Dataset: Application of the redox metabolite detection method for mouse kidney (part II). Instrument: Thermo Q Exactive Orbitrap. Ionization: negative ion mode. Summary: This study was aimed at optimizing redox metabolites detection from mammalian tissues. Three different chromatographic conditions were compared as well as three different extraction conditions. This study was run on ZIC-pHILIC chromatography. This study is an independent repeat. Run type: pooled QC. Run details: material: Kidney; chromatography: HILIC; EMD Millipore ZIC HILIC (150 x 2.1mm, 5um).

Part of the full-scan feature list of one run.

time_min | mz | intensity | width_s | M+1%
7.25 | 279.036 | 8.4e4 | 12 | -
7.25 | 286.970 | 7.6e4 | 12 | -
7.25 | 390.982 | 4.9e4 | 36 | -
7.27 | 228.932 | 1.8e5 | 84 | -
7.27 | 883.125 | 1.5e5 | 15 | 29
7.27 | 156.943 | 1.5e5 | 69 | -
7.27 | 155.993 | 1.0e5 | 31 | -
7.27 | 170.997 | 5.7e4 | 33 | -
7.27 | 154.015 | 5.1e4 | 13 | -
7.30 | 114.056 | 3.7e5 | 7 | -
7.30 | 261.062 | 2.5e5 | 33 | -
7.30 | 293.702 | 2.2e5 | 12 | 36
7.30 | 455.098 | 9.7e4 | 16 | -
7.30 | 254.698 | 9.2e4 | 13 | -
7.30 | 244.906 | 9.2e4 | 60 | -
7.30 | 74.994 | 4.9e4 | 37 | -
7.30 | 227.045 | 4.6e4 | 10 | -
7.32 | 91.022 | 4.6e5 | 16 | -
7.32 | 96.977 | 2.6e5 | 9 | -
7.32 | 154.947 | 1.4e5 | 49 | -
7.32 | 219.032 | 6.3e4 | 15 | -
7.32 | 152.981 | 6.0e4 | 36 | -
7.32 | 100.961 | 5.0e4 | 48 | -
7.32 | 157.051 | 4.7e4 | 24 | -
7.32 | 207.997 | 4.5e4 | 15 | -
7.34 | 392.150 | 4.4e5 | 15 | 17
7.35 | 297.047 | 2.9e5 | 19 | -
7.35 | 87.009 | 2.8e5 | 131 | -
7.35 | 208.993 | 1.5e5 | 16 | -
7.35 | 195.571 | 1.1e5 | 13 | -
7.35 | 204.030 | 5.1e4 | 13 | -
7.35 | 103.040 | 4.6e4 | 27 | -
7.35 | 301.068 | 4.5e4 | 16 | -
7.37 | 330.047 | 1.9e5 | 24 | -
7.37 | 302.136 | 1.5e5 | 17 | 6
7.37 | 304.981 | 1.4e5 | 16 | 17
7.37 | 106.023 | 1.3e5 | 18 | -
7.37 | 131.046 | 7.8e4 | 18 | -
7.37 | 144.030 | 4.5e4 | 16 | -
7.40 | 151.996 | 1.1e5 | 10 | -
7.40 | 218.031 | 8.7e4 | 55 | -
7.40 | 120.070 | 6.6e4 | 16 | -
7.40 | 341.975 | 6.0e4 | 18 | -
7.40 | 149.046 | 6.0e4 | 18 | -
7.40 | 336.899 | 5.0e4 | 49 | -
7.42 | 556.065 | 5.2e4 | 12 | 39
7.42 | 114.056 | 5.3e5 | 13 | -
7.42 | 162.041 | 1.3e5 | 30 | -
7.42 | 276.932 | 7.8e4 | 22 | -
7.42 | 233.030 | 5.4e4 | 16 | -
7.44 | 586.097 | 6.0e4 | 15 | 15
7.45 | 88.040 | 1.5e5 | 19 | -
7.45 | 356.078 | 1.1e5 | 12 | -
7.45 | 91.040 | 5.8e4 | 49 | -
7.45 | 323.102 | 4.9e4 | 11 | -
7.47 | 276.530 | 5.0e5 | 13 | 20
7.47 | 292.544 | 5.5e4 | 10 | -
7.47 | 300.040 | 1.0e5 | 28 | -
7.47 | 232.925 | 9.6e4 | 22 | -
7.47 | 127.999 | 8.5e4 | 49 | -
7.47 | 382.063 | 7.9e4 | 19 | 27
7.47 | 242.041 | 6.2e4 | 11 | -
7.47 | 576.051 | 5.4e4 | 13 | -
7.47 | 175.072 | 5.3e4 | 18 | -
7.47 | 155.072 | 4.7e4 | 6 | -
7.50 | 151.061 | 3.0e5 | 18 | -
7.50 | 172.025 | 6.5e4 | 30 | -
7.50 | 124.988 | 4.7e4 | 16 | -
7.52 | 283.069 | 2.8e5 | 17 | -
7.52 | 151.997 | 2.2e5 | 7 | -
7.52 | 187.109 | 1.1e5 | 19 | -
7.52 | 257.961 | 5.7e4 | 15 | -
7.52 | 167.852 | 5.5e4 | 10 | -
7.52 | 403.061 | 5.4e4 | 16 | -
7.52 | 297.954 | 4.6e4 | 16 | -
7.55 | 96.977 | 2.7e5 | 9 | -
7.55 | 341.833 | 1.4e5 | 12 | -
7.55 | 202.049 | 1.3e5 | 16 | -
7.55 | 173.958 | 1.2e5 | 48 | -
7.55 | 169.850 | 9.6e4 | 10 | -
7.55 | 114.936 | 7.5e4 | 21 | -
7.55 | 185.082 | 7.1e4 | 39 | -
7.55 | 114.020 | 4.7e4 | 10 | -
7.57 | 103.004 | 4.8e5 | 6 | -
7.57 | 80.917 | 1.9e5 | 7 | -
7.57 | 339.835 | 1.1e5 | 13 | -
7.57 | 254.933 | 7.0e4 | 15 | -
7.57 | 140.919 | 6.1e4 | 19 | -
7.57 | 364.053 | 5.2e4 | 18 | -
7.60 | 191.039 | 1.1e5 | 33 | -
7.60 | 252.935 | 6.3e4 | 13 | -
7.60 | 94.977 | 5.4e4 | 6 | -
7.60 | 222.765 | 5.1e4 | 6 | -
7.60 | 257.925 | 4.6e4 | 6 | -
7.62 | 167.021 | 5.2e5 | 6 | -
7.62 | 325.998 | 8.8e4 | 18 | 20
7.62 | 300.009 | 6.5e4 | 9 | -
7.62 | 281.955 | 5.2e4 | 3 | -
7.62 | 186.502 | 4.6e4 | 6 | -
7.62 | 201.041 | 4.5e4 | 6 | -
7.65 | 376.008 | 2.3e5 | 32 | 22
7.65 | 78.919 | 1.9e5 | 22 | -
7.65 | 252.884 | 1.4e5 | 8 | -
7.65 | 297.883 | 1.1e5 | 13 | -
7.65 | 125.900 | 8.7e4 | 6 | -
7.65 | 191.989 | 8.0e4 | 25 | -
7.65 | 178.815 | 7.5e4 | 13 | -
7.65 | 141.092 | 6.7e4 | 75 | -
7.65 | 417.977 | 6.6e4 | 18 | -
7.65 | 159.066 | 6.1e4 | 36 | -
7.65 | 142.917 | 6.0e4 | 16 | -
7.65 | 169.087 | 5.4e4 | 6 | -
7.65 | 302.007 | 5.2e4 | 19 | -
7.67 | 96.970 | 3.7e5 | 7 | -
7.67 | 96.977 | 3.0e5 | 9 | -
7.67 | 88.004 | 2.6e5 | 36 | -
7.67 | 395.995 | 2.3e5 | 28 | -
7.67 | 254.882 | 1.2e5 | 16 | -
7.67 | 277.086 | 1.0e5 | 13 | -
7.67 | 166.023 | 5.6e4 | 7 | -
7.67 | 161.046 | 4.9e4 | 21 | -
7.70 | 175.061 | 8.7e4 | 15 | -
7.70 | 248.002 | 8.0e4 | 15 | -
7.70 | 285.017 | 7.9e4 | 9 | -
7.70 | 284.025 | 6.9e4 | 26 | -
7.72 | 295.885 | 1.5e5 | 10 | -
7.72 | 125.900 | 1.4e5 | 9 | -
7.72 | 133.014 | 1.4e5 | 62 | -
7.72 | 359.024 | 1.2e5 | 14 | -
7.72 | 185.007 | 1.1e5 | 21 | -
7.72 | 131.018 | 6.3e4 | 24 | -
7.75 | 336.990 | 2.3e5 | 19 | -
7.75 | 163.032 | 1.4e5 | 12 | -
7.75 | 141.067 | 6.3e4 | 16 | -
7.75 | 414.968 | 5.6e4 | 10 | -
7.75 | 286.912 | 5.5e4 | 15 | -
7.75 | 169.992 | 4.5e4 | 15 | -
7.75 | 244.986 | 4.5e4 | 4 | -
7.77 | 208.935 | 3.8e5 | 15 | -
7.77 | 174.013 | 2.4e5 | 27 | -
7.77 | 210.932 | 1.5e5 | 15 | -
7.77 | 247.994 | 9.1e4 | 12 | -
7.77 | 159.078 | 7.2e4 | 13 | -
7.77 | 182.028 | 5.2e4 | 6 | -
7.77 | 346.056 | 5.1e4 | 6 | -
7.77 | 99.045 | 4.9e4 | 12 | -
7.77 | 241.144 | 4.6e4 | 6 | -
7.79 | 352.053 | 4.6e4 | 24 | -
7.80 | 125.007 | 4.8e5 | 37 | -
7.80 | 123.902 | 3.8e5 | 64 | -
7.80 | 226.012 | 2.7e5 | 17 | -
7.80 | 266.999 | 2.5e5 | 19 | -
7.80 | 256.059 | 2.5e5 | 10 | 9
7.80 | 362.987 | 2.1e5 | 16 | 19
7.80 | 330.919 | 1.1e5 | 14 | -
7.80 | 249.034 | 1.0e5 | 13 | 23
7.80 | 287.052 | 9.8e4 | 17 | -
7.80 | 353.036 | 9.6e4 | 15 | -
7.80 | 272.054 | 9.3e4 | 20 | -
7.80 | 172.830 | 7.5e4 | 6 | -
7.80 | 361.990 | 7.1e4 | 9 | -
7.80 | 169.087 | 5.7e4 | 7 | -
7.80 | 377.034 | 5.1e4 | 16 | -
7.80 | 240.051 | 5.1e4 | 13 | -
7.82 | 384.115 | 2.2e5 | 16 | -
7.82 | 163.017 | 1.7e5 | 10 | -
7.82 | 170.833 | 1.2e5 | 13 | -
7.82 | 265.011 | 1.2e5 | 21 | -
7.82 | 92.928 | 1.1e5 | 21 | -
7.82 | 141.017 | 7.1e4 | 12 | -
7.82 | 145.124 | 6.4e4 | 7 | -
7.82 | 266.002 | 6.1e4 | 17 | -
7.82 | 127.897 | 5.7e4 | 16 | -
7.82 | 200.174 | 5.6e4 | 36 | -
7.82 | 244.023 | 4.6e4 | 15 | -
7.85 | 369.099 | 3.1e5 | 15 | -
7.85 | 160.992 | 1.5e5 | 22 | -
7.85 | 400.110 | 1.0e5 | 12 | -
7.85 | 222.981 | 9.5e4 | 12 | -
7.85 | 228.009 | 8.8e4 | 19 | -
7.85 | 94.925 | 8.2e4 | 7 | -
7.85 | 278.942 | 5.9e4 | 4 | -
7.85 | 319.140 | 5.8e4 | 4 | -
7.85 | 246.109 | 5.7e4 | 4 | -
7.85 | 175.013 | 5.6e4 | 21 | -
7.85 | 166.023 | 5.5e4 | 6 | -
7.85 | 146.025 | 5.1e4 | 6 | -
7.85 | 560.027 | 4.5e4 | 12 | -
7.87 | 220.983 | 2.9e5 | 11 | -
7.87 | 349.039 | 5.2e5 | 14 | 13
7.87 | 208.986 | 4.1e5 | 30 | -
7.87 | 201.052 | 2.0e5 | 13 | -
7.87 | 359.049 | 1.7e5 | 19 | -
7.87 | 324.130 | 1.1e5 | 9 | -
7.87 | 116.035 | 9.2e4 | 28 | -
7.87 | 333.069 | 8.8e4 | 10 | -
7.87 | 224.940 | 8.4e4 | 3 | -
7.87 | 366.062 | 7.8e4 | 9 | -
7.87 | 524.987 | 6.9e4 | 10 | -
7.87 | 385.119 | 5.0e4 | 4 | -
